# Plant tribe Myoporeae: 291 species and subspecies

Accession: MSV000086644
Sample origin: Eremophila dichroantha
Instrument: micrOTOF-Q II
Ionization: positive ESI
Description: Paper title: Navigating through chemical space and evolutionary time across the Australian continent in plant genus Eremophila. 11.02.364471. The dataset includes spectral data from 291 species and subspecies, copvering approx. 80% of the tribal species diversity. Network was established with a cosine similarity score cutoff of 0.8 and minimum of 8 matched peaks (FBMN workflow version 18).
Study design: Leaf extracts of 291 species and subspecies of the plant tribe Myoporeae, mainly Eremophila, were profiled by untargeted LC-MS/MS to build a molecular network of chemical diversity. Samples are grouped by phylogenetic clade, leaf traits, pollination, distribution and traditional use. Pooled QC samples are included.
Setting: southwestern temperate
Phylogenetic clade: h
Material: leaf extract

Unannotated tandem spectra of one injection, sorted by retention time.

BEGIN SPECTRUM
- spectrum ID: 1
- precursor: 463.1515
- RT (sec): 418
m/z,norm. int.
105.033,1.00
197.080,0.85
127.037,0.21
179.070,0.21
198.081,0.20
249.080,0.17
267.087,0.16
85.026,0.14
123.044,0.13
109.028,0.13
147.044,0.12
301.069,0.10
97.026,0.10
165.055,0.09
180.074,0.08
77.038,0.07
163.036,0.07
151.072,0.07
106.043,0.06
145.054,0.06
121.065,0.06
163.072,0.06
161.063,0.06
81.032,0.06
99.041,0.05
250.085,0.05
153.052,0.05
133.063,0.05
END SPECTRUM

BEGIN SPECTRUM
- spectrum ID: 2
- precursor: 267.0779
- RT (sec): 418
m/z,norm. int.
105.034,1.00
77.037,0.16
123.046,0.14
97.069,0.10
81.033,0.10
79.052,0.10
106.038,0.09
69.032,0.08
149.096,0.08
97.027,0.07
85.026,0.06
145.094,0.05
101.056,0.05
179.123,0.05
END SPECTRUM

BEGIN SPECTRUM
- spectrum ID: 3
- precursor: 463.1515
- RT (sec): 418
m/z,norm. int.
105.033,1.00
197.079,0.61
267.085,0.29
249.079,0.25
179.072,0.23
127.038,0.23
106.037,0.16
147.046,0.09
97.028,0.09
301.070,0.09
109.028,0.09
250.081,0.09
85.028,0.08
123.048,0.08
163.052,0.06
124.046,0.06
137.057,0.05
109.065,0.05
231.065,0.05
198.084,0.05
151.080,0.04
145.048,0.04
81.077,0.04
180.068,0.04
79.053,0.04
268.100,0.04
308.179,0.04
133.061,0.03
END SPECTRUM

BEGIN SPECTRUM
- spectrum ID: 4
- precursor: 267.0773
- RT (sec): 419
m/z,norm. int.
105.033,1.00
77.037,0.15
69.033,0.11
85.029,0.11
99.041,0.10
81.032,0.10
123.044,0.07
106.035,0.07
127.045,0.06
139.075,0.05
97.040,0.05
143.093,0.04
81.073,0.04
79.059,0.04
142.068,0.04
END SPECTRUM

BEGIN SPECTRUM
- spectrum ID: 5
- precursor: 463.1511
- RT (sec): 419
m/z,norm. int.
105.034,1.00
197.084,0.63
249.077,0.35
179.070,0.28
267.086,0.23
127.037,0.22
123.045,0.21
109.029,0.17
106.037,0.14
147.045,0.10
151.077,0.09
85.028,0.08
250.082,0.06
198.088,0.06
81.033,0.06
97.030,0.05
161.065,0.05
145.053,0.05
124.051,0.04
163.040,0.04
268.087,0.04
301.082,0.04
197.166,0.04
149.058,0.04
128.043,0.03
77.036,0.03
99.056,0.03
165.097,0.03
END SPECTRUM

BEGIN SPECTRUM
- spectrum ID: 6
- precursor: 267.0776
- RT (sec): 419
m/z,norm. int.
105.034,1.00
81.033,0.17
77.038,0.17
85.034,0.12
99.051,0.11
106.035,0.09
69.033,0.09
123.043,0.09
79.053,0.07
145.098,0.07
95.082,0.05
70.033,0.04
81.069,0.04
END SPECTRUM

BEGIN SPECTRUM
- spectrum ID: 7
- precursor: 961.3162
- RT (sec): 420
m/z,norm. int.
267.085,1.00
463.159,0.69
481.164,0.34
249.074,0.18
445.154,0.15
464.167,0.14
197.085,0.13
268.093,0.11
231.068,0.09
482.174,0.09
659.228,0.07
215.089,0.06
285.092,0.06
250.082,0.05
427.143,0.05
105.032,0.05
446.156,0.04
269.083,0.03
411.164,0.03
393.158,0.03
195.065,0.03
729.236,0.02
127.040,0.02
428.212,0.02
342.147,0.02
641.235,0.02
341.125,0.02
375.133,0.02
END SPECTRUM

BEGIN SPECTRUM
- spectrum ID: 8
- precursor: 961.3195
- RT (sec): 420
m/z,norm. int.
267.087,1.00
463.163,0.65
481.171,0.40
249.077,0.24
464.161,0.23
445.146,0.15
197.082,0.14
268.090,0.13
482.171,0.11
231.068,0.07
215.090,0.07
285.099,0.06
446.139,0.06
427.138,0.05
659.234,0.04
250.079,0.03
533.161,0.03
269.088,0.03
483.172,0.03
642.227,0.03
341.120,0.03
179.070,0.03
198.078,0.03
123.042,0.02
105.036,0.02
195.063,0.02
393.148,0.02
216.093,0.02
END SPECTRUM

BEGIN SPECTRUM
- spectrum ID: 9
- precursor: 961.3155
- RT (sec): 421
m/z,norm. int.
267.087,1.00
463.161,0.70
481.172,0.28
249.077,0.22
268.089,0.18
464.165,0.15
445.147,0.11
215.091,0.10
197.081,0.08
482.174,0.08
285.099,0.06
231.067,0.05
659.237,0.05
446.155,0.04
393.149,0.04
465.171,0.04
179.070,0.03
641.234,0.03
642.226,0.03
105.036,0.03
250.081,0.02
483.175,0.02
286.100,0.02
269.101,0.02
463.352,0.02
232.064,0.02
411.161,0.02
729.246,0.02
END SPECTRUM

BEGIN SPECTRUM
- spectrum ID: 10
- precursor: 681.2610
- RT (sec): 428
m/z,norm. int.
277.073,1.00
163.038,0.48
97.028,0.43
295.082,0.40
167.036,0.26
278.081,0.23
207.141,0.17
231.066,0.12
293.134,0.09
208.141,0.09
296.085,0.08
282.207,0.08
225.152,0.07
168.034,0.06
458.182,0.06
297.072,0.05
147.043,0.05
END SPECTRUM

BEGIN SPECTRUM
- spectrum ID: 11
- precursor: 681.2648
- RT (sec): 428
m/z,norm. int.
277.070,1.00
163.041,0.41
167.035,0.40
207.135,0.34
295.082,0.26
278.070,0.24
97.028,0.22
259.062,0.08
231.064,0.08
164.042,0.07
296.081,0.07
147.043,0.04
208.131,0.04
END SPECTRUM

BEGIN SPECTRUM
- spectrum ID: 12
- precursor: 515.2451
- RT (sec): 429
m/z,norm. int.
163.040,1.00
325.094,0.15
181.045,0.12
164.044,0.09
308.068,0.05
307.070,0.04
END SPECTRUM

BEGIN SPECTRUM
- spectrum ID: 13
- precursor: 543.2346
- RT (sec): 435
m/z,norm. int.
121.100,1.00
169.124,0.73
177.056,0.71
167.106,0.59
123.115,0.48
149.096,0.48
311.144,0.42
179.068,0.34
197.086,0.29
331.172,0.29
122.105,0.17
149.061,0.17
489.204,0.17
93.073,0.15
175.042,0.14
507.218,0.14
312.149,0.13
81.068,0.13
195.067,0.12
178.056,0.11
170.121,0.10
107.088,0.10
325.126,0.09
180.071,0.09
341.124,0.09
151.116,0.08
471.213,0.08
127.040,0.08
END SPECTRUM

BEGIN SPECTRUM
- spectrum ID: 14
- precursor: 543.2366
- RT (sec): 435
m/z,norm. int.
121.101,1.00
177.054,0.84
169.122,0.80
179.070,0.67
167.107,0.60
149.096,0.58
123.117,0.38
331.179,0.36
311.149,0.32
197.082,0.32
175.036,0.23
327.157,0.23
489.215,0.21
170.124,0.20
122.103,0.19
81.068,0.16
178.059,0.15
345.169,0.14
299.163,0.13
151.111,0.13
119.086,0.12
507.225,0.12
293.135,0.12
93.069,0.11
150.102,0.11
107.087,0.11
195.069,0.11
490.213,0.11
END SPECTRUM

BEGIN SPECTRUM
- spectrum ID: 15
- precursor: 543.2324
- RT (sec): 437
m/z,norm. int.
121.101,1.00
149.095,0.56
179.070,0.54
167.108,0.48
177.056,0.38
169.122,0.38
197.081,0.29
123.116,0.19
311.153,0.15
327.164,0.13
507.219,0.11
331.178,0.11
151.108,0.10
195.062,0.10
168.109,0.08
175.041,0.08
127.040,0.08
283.154,0.08
81.069,0.08
122.105,0.07
313.156,0.07
93.071,0.06
139.116,0.06
107.082,0.06
345.172,0.06
215.091,0.05
151.075,0.05
178.063,0.05
END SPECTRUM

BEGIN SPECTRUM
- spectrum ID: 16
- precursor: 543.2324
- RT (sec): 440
m/z,norm. int.
121.101,1.00
149.094,0.54
179.070,0.52
167.107,0.46
197.079,0.38
169.122,0.28
177.059,0.26
311.147,0.25
123.116,0.21
195.063,0.13
127.038,0.12
122.103,0.12
327.157,0.11
331.173,0.11
139.114,0.10
107.084,0.09
180.076,0.08
489.211,0.08
283.153,0.08
507.227,0.08
79.054,0.07
109.064,0.07
81.072,0.06
150.099,0.06
151.117,0.06
281.149,0.06
119.084,0.06
265.143,0.06
END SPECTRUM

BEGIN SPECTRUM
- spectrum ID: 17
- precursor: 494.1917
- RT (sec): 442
m/z,norm. int.
331.082,1.00
149.059,0.95
131.050,0.59
121.064,0.57
279.100,0.35
147.045,0.21
103.056,0.20
332.091,0.18
150.063,0.13
280.104,0.09
333.086,0.07
331.184,0.07
132.054,0.06
93.076,0.05
177.056,0.05
309.101,0.04
153.126,0.04
END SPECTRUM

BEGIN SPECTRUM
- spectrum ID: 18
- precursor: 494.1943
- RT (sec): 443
m/z,norm. int.
149.061,1.00
131.048,0.84
331.081,0.54
121.065,0.53
279.104,0.33
103.054,0.19
147.045,0.13
332.085,0.12
280.103,0.12
150.064,0.10
132.053,0.10
93.070,0.08
91.053,0.07
79.050,0.04
333.090,0.04
122.067,0.04
104.057,0.04
77.040,0.04
71.053,0.03
93.124,0.03
281.109,0.03
END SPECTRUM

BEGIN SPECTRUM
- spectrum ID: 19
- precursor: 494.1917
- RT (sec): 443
m/z,norm. int.
149.060,1.00
131.050,0.93
121.064,0.55
279.102,0.43
103.056,0.26
331.084,0.20
147.042,0.12
150.063,0.12
132.050,0.11
280.105,0.06
122.065,0.06
332.085,0.05
93.071,0.05
79.056,0.03
297.110,0.03
153.127,0.03
104.065,0.03
127.034,0.02
163.039,0.02
85.030,0.02
309.104,0.02
149.124,0.02
91.047,0.02
94.080,0.02
END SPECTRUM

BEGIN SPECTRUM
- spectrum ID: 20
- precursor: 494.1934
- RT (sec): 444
m/z,norm. int.
149.061,1.00
131.049,0.79
121.066,0.48
279.101,0.37
103.054,0.32
331.077,0.21
150.065,0.11
147.043,0.10
280.106,0.10
132.055,0.08
93.073,0.06
332.086,0.04
151.064,0.03
79.053,0.03
145.051,0.03
91.054,0.02
122.069,0.02
291.090,0.02
333.095,0.02
104.055,0.02
297.113,0.02
125.088,0.02
295.150,0.02
314.261,0.01
END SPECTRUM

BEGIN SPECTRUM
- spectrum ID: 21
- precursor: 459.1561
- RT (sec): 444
m/z,norm. int.
121.065,1.00
149.060,0.85
131.049,0.65
103.054,0.54
93.070,0.16
150.061,0.10
122.067,0.10
132.054,0.06
79.054,0.04
77.039,0.04
91.054,0.03
279.104,0.03
104.057,0.03
85.028,0.02
127.037,0.02
297.113,0.02
145.054,0.02
119.052,0.01
81.034,0.01
151.062,0.01
163.063,0.01
94.075,0.01
END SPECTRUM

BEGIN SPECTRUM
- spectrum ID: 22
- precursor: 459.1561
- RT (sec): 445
m/z,norm. int.
121.065,1.00
149.060,0.90
131.050,0.69
103.054,0.51
93.070,0.21
150.063,0.10
132.052,0.06
122.070,0.06
79.054,0.05
77.039,0.04
279.102,0.03
91.053,0.03
104.055,0.03
127.039,0.03
85.026,0.02
145.049,0.02
297.130,0.01
94.076,0.01
280.110,0.01
173.042,0.01
97.032,0.01
105.074,0.01
131.123,0.01
233.096,0.01
79.082,0.01
133.065,0.01
123.070,0.01
END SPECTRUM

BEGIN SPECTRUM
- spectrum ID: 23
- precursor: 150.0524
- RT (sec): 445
m/z,norm. int.
77.038,1.00
91.053,0.57
103.056,0.46
105.043,0.16
93.070,0.13
65.039,0.08
92.058,0.08
81.032,0.06
104.056,0.05
79.055,0.05
78.045,0.05
131.051,0.05
95.045,0.04
53.041,0.04
121.063,0.04
END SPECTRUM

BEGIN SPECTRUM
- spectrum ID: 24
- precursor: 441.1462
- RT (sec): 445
m/z,norm. int.
131.049,1.00
132.053,0.20
149.056,0.15
127.041,0.06
93.071,0.06
121.065,0.06
79.051,0.05
293.098,0.05
103.054,0.05
201.033,0.04
END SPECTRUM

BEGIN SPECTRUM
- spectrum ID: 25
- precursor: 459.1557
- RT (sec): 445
m/z,norm. int.
121.065,1.00
149.060,0.87
131.050,0.66
103.054,0.48
93.070,0.20
150.063,0.07
122.068,0.06
104.058,0.06
91.056,0.04
132.053,0.04
79.053,0.04
279.102,0.03
85.027,0.03
77.040,0.02
105.072,0.02
94.075,0.02
109.028,0.01
81.034,0.01
119.053,0.01
127.038,0.01
149.123,0.01
105.037,0.01
END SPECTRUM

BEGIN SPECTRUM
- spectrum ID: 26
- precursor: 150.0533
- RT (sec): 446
m/z,norm. int.
77.038,1.00
103.053,0.65
91.055,0.56
93.068,0.22
95.048,0.15
78.045,0.11
81.033,0.10
92.059,0.09
104.059,0.08
65.039,0.08
131.049,0.07
105.048,0.07
79.055,0.06
121.064,0.05
END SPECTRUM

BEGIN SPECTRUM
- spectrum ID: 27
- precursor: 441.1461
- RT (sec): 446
m/z,norm. int.
131.049,1.00
149.061,0.22
103.055,0.12
132.056,0.07
121.064,0.06
107.056,0.05
93.069,0.04
END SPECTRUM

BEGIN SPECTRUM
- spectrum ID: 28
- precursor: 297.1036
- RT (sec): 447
m/z,norm. int.
121.065,1.00
103.054,0.76
131.051,0.65
93.071,0.45
91.055,0.22
149.061,0.14
79.055,0.12
77.039,0.10
132.050,0.10
122.067,0.09
104.059,0.09
105.069,0.07
94.071,0.06
150.069,0.05
205.111,0.04
92.060,0.04
END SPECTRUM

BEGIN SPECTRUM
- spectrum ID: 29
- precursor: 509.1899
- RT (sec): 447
m/z,norm. int.
163.040,1.00
177.055,0.16
164.039,0.15
185.116,0.10
325.091,0.09
307.076,0.07
147.039,0.07
181.049,0.05
131.055,0.04
117.032,0.04
181.086,0.04
337.049,0.03
135.045,0.03
145.057,0.03
END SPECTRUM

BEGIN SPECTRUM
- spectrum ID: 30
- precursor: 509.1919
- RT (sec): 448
m/z,norm. int.
163.039,1.00
164.042,0.16
325.092,0.12
185.119,0.10
307.079,0.09
177.054,0.06
131.046,0.05
308.082,0.05
181.051,0.04
331.078,0.03
326.095,0.03
81.042,0.03
145.054,0.02
END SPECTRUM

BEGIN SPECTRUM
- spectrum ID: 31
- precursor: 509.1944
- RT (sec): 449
m/z,norm. int.
163.039,1.00
325.097,0.18
164.044,0.15
185.116,0.09
331.077,0.09
177.055,0.09
181.050,0.08
147.045,0.06
131.048,0.05
307.082,0.05
186.119,0.04
81.069,0.04
145.052,0.04
339.112,0.04
266.091,0.03
END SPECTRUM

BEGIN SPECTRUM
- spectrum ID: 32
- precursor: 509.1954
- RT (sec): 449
m/z,norm. int.
163.040,1.00
177.056,0.12
164.043,0.12
185.114,0.10
181.050,0.07
325.149,0.06
325.100,0.05
131.054,0.04
147.052,0.04
331.085,0.04
307.081,0.03
340.096,0.03
326.129,0.03
339.096,0.03
109.060,0.03
END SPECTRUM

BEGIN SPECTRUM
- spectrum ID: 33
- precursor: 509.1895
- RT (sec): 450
m/z,norm. int.
163.039,1.00
164.044,0.13
177.056,0.13
185.118,0.11
131.049,0.07
147.044,0.07
181.050,0.06
325.096,0.06
307.070,0.05
348.156,0.04
181.091,0.03
345.124,0.03
164.087,0.03
END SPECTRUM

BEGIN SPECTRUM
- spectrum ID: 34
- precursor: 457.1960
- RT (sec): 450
m/z,norm. int.
121.064,1.00
149.062,0.84
131.049,0.66
103.054,0.41
191.141,0.36
137.098,0.25
133.101,0.21
93.071,0.12
91.057,0.09
192.151,0.07
122.062,0.07
336.184,0.07
77.037,0.06
105.060,0.06
209.156,0.05
147.049,0.05
279.101,0.05
97.032,0.05
END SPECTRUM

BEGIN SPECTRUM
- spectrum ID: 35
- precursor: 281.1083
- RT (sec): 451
m/z,norm. int.
133.065,1.00
105.070,0.43
131.049,0.14
134.068,0.07
103.053,0.05
106.072,0.05
132.051,0.05
79.056,0.04
END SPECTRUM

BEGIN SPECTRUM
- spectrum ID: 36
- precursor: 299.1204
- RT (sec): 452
m/z,norm. int.
105.070,1.00
103.054,0.18
131.051,0.12
106.073,0.08
77.038,0.05
79.052,0.04
121.061,0.03
132.057,0.03
93.068,0.03
END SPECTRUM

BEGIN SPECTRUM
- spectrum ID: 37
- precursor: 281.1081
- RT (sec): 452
m/z,norm. int.
133.065,1.00
105.070,0.47
134.068,0.12
131.051,0.07
106.073,0.05
79.053,0.05
103.055,0.04
77.039,0.02
END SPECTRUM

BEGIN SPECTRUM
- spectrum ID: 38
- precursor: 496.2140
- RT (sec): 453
m/z,norm. int.
133.064,1.00
281.116,0.33
131.051,0.14
105.073,0.09
134.073,0.08
147.045,0.07
149.057,0.07
282.112,0.06
99.043,0.06
121.071,0.04
307.073,0.03
151.063,0.03
END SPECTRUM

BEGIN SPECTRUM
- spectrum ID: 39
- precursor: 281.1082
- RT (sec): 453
m/z,norm. int.
133.065,1.00
105.069,0.50
134.068,0.14
79.053,0.07
131.050,0.05
106.073,0.05
103.055,0.04
77.039,0.03
END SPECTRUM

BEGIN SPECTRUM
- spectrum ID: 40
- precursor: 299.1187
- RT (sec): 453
m/z,norm. int.
105.071,1.00
131.051,0.22
106.074,0.16
79.054,0.14
103.055,0.10
133.062,0.06
77.038,0.03
121.061,0.03
END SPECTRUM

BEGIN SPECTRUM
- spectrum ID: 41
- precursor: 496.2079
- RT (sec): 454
m/z,norm. int.
133.065,1.00
281.117,0.28
105.070,0.15
134.067,0.07
282.120,0.06
107.084,0.04
283.134,0.04
131.049,0.03
177.060,0.03
151.105,0.03
163.049,0.03
99.039,0.03
149.057,0.03
121.065,0.03
147.043,0.03
281.216,0.03
279.118,0.02
END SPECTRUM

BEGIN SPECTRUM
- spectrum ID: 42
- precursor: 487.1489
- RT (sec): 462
m/z,norm. int.
131.049,1.00
177.056,0.61
149.060,0.23
275.087,0.14
132.052,0.12
293.104,0.12
178.059,0.11
195.079,0.10
103.052,0.09
85.028,0.09
129.052,0.04
195.048,0.04
105.063,0.04
159.047,0.04
131.120,0.04
END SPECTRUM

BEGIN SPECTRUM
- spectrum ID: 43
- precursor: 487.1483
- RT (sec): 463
m/z,norm. int.
131.049,1.00
177.054,0.89
149.062,0.24
275.088,0.20
132.052,0.18
293.107,0.17
195.062,0.12
85.029,0.10
103.055,0.09
127.064,0.08
97.027,0.08
178.055,0.07
147.042,0.06
281.806,0.05
339.119,0.05
212.111,0.05
END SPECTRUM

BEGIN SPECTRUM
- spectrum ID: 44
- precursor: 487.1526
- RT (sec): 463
m/z,norm. int.
131.049,1.00
177.056,0.54
149.061,0.21
293.094,0.15
85.029,0.13
275.100,0.12
178.062,0.08
195.064,0.07
132.051,0.06
150.061,0.06
97.029,0.05
99.046,0.04
72.049,0.04
81.032,0.04
256.058,0.04
END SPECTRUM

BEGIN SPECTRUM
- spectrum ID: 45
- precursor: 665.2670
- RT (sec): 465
m/z,norm. int.
261.075,1.00
167.033,0.32
147.045,0.30
97.030,0.27
279.087,0.24
207.141,0.17
262.079,0.13
215.076,0.10
148.043,0.10
197.066,0.05
149.094,0.04
END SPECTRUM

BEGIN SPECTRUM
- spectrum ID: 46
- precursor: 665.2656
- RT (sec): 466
m/z,norm. int.
261.076,1.00
147.045,0.46
279.089,0.43
167.034,0.35
97.028,0.32
207.139,0.25
262.078,0.20
215.071,0.08
243.059,0.06
280.090,0.06
263.083,0.05
208.147,0.05
225.141,0.04
244.077,0.04
148.051,0.04
168.035,0.03
149.100,0.03
225.213,0.03
END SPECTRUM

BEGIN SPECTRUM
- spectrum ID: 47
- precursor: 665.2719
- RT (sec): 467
m/z,norm. int.
261.076,1.00
147.046,0.38
279.087,0.31
167.034,0.30
97.028,0.24
207.138,0.23
262.077,0.12
215.070,0.07
243.066,0.06
280.092,0.05
148.050,0.03
149.102,0.03
225.154,0.03
159.078,0.02
216.077,0.02
208.145,0.02
309.102,0.02
135.107,0.02
263.082,0.02
242.051,0.02
187.081,0.02
172.133,0.02
END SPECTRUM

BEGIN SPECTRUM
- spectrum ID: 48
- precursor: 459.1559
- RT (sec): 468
m/z,norm. int.
121.065,1.00
149.060,0.65
131.049,0.64
103.054,0.53
93.071,0.21
122.067,0.08
150.063,0.07
132.051,0.07
91.054,0.05
79.054,0.05
279.100,0.05
104.057,0.04
297.112,0.04
77.039,0.03
85.029,0.03
145.049,0.03
71.013,0.02
127.038,0.02
119.047,0.02
133.059,0.01
END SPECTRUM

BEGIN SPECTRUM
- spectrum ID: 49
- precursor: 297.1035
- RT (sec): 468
m/z,norm. int.
131.050,1.00
121.064,0.94
103.054,0.88
93.070,0.55
91.055,0.41
77.037,0.22
79.053,0.15
149.060,0.14
132.054,0.12
122.071,0.11
104.061,0.10
94.073,0.08
105.043,0.06
105.072,0.05
END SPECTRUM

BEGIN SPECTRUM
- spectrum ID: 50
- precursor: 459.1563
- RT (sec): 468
m/z,norm. int.
121.065,1.00
149.060,0.68
131.050,0.57
103.055,0.53
93.070,0.20
122.068,0.09
150.063,0.07
132.054,0.06
79.054,0.06
91.054,0.05
104.059,0.04
279.103,0.03
77.040,0.03
85.028,0.03
297.111,0.02
145.051,0.02
127.039,0.02
71.012,0.01
94.074,0.01
119.049,0.01
END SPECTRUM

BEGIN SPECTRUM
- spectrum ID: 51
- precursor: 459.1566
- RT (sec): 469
m/z,norm. int.
121.065,1.00
149.060,0.72
131.049,0.55
103.054,0.51
93.070,0.18
122.068,0.09
150.062,0.07
79.054,0.06
132.052,0.06
91.054,0.05
104.058,0.04
279.098,0.04
77.038,0.03
85.029,0.02
145.049,0.02
297.114,0.02
127.037,0.02
94.073,0.01
71.012,0.01
119.049,0.01
END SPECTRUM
